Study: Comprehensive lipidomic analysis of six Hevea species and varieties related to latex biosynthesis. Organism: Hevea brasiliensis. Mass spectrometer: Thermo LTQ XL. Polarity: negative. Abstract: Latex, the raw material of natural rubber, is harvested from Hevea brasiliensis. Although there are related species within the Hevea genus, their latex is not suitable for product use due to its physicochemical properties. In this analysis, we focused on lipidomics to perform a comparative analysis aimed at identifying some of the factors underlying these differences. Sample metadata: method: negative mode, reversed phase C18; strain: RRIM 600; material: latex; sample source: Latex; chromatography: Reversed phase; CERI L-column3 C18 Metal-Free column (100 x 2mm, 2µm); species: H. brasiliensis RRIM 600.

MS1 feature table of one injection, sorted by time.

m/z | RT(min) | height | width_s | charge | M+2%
1144.9 | 12.82 | 6.8e3 | 24 | 1 | -
789.2 | 12.92 | 3.3e3 | 33 | - | -
249.1 | 13.03 | 1.4e4 | 13 | 1 | -
485.3 | 13.03 | 4.8e3 | 37 | - | -
655.4 | 13.03 | 2.5e3 | 14 | - | -
517.1 | 13.07 | 2.4e3 | 53 | - | -
729.2 | 13.18 | 2.8e3 | 12 | - | -
1262.7 | 13.24 | 2.4e3 | 23 | - | -
669.5 | 13.26 | 9.9e3 | 11 | 1 | -
881.2 | 13.26 | 1.8e3 | 13 | - | -
757.2 | 13.32 | 1.9e3 | 18 | - | -
1194.9 | 13.37 | 3.9e3 | 31 | - | -
477.2 | 13.38 | 3.0e3 | 43 | - | -
250.2 | 13.38 | 2.5e3 | 8 | - | -
880.4 | 13.39 | 2.3e3 | 38 | - | -
502.1 | 13.53 | 4.5e3 | 192 | - | -
250.2 | 13.55 | 2.0e3 | 6 | - | -
1190.6 | 13.58 | 2.1e3 | 16 | - | -
485.3 | 13.67 | 4.3e3 | 16 | - | -
461.4 | 13.67 | 3.9e3 | 23 | - | -
233.2 | 13.73 | 7.2e3 | 31 | - | -
503.1 | 13.81 | 2.4e3 | 12 | - | -
642.1 | 13.85 | 2.8e3 | 17 | - | -
501.1 | 13.87 | 1.2e4 | 123 | - | -
1122.3 | 13.87 | 2.9e3 | 167 | - | -
517.1 | 13.91 | 2.9e3 | 11 | - | -
713.2 | 13.92 | 2.7e4 | 147 | - | -
653.5 | 13.93 | 3.6e3 | 10 | - | -
477.2 | 13.93 | 3.4e3 | 67 | - | -
715.2 | 13.98 | 3.9e3 | 97 | - | -
790.2 | 14.01 | 2.7e3 | 32 | - | -
1146.0 | 14.01 | 2.7e3 | 10 | - | -
443.2 | 14.06 | 6.6e3 | 10 | - | -
641.1 | 14.07 | 9.6e3 | 403 | 1 | -
1244.9 | 14.07 | 2.7e3 | 47 | - | -
757.2 | 14.07 | 2.6e3 | 21 | - | -
503.1 | 14.15 | 2.2e3 | 9 | - | -
485.3 | 14.33 | 3.8e3 | 66 | - | -
250.1 | 14.33 | 3.1e3 | 19 | - | -
233.2 | 14.44 | 6.9e3 | 23 | - | -
